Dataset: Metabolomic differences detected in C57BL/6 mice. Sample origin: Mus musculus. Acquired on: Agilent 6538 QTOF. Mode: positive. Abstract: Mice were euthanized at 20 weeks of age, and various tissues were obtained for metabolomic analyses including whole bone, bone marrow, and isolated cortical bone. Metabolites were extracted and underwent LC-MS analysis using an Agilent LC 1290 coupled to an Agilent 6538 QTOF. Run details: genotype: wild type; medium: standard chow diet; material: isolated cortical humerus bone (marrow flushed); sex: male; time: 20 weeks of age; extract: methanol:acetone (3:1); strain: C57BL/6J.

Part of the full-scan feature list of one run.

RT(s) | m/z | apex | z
947 | 124.086 | 7.1e4 | -
977 | 124.086 | 6.2e4 | -
984 | 124.082 | 6.2e4 | -
1000 | 124.086 | 5.3e4 | -
1055 | 106.001 | 6.6e4 | -
1111 | 124.082 | 2.4e4 | -
1124 | 104.005 | 3.0e4 | -
1128 | 122.961 | 1.0e5 | -
1131 | 131.999 | 2.0e4 | -
1136 | 109.940 | 1.1e5 | -
1140 | 113.961 | 1.6e4 | -
1150 | 112.954 | 1.4e4 | -
1241 | 124.082 | 1.6e4 | -
1324 | 107.965 | 4.6e4 | -
1331 | 124.082 | 1.7e6 | 1
1333 | 152.115 | 2.5e4 | 1
1334 | 138.097 | 2.0e5 | 1
1337 | 166.128 | 1.8e4 | -
1346 | 243.936 | 1.3e4 | -
1365 | 216.918 | 2.4e4 | 1
1376 | 137.106 | 1.6e4 | -
1388 | 362.924 | 1.5e4 | -
1422 | 138.097 | 3.8e4 | -
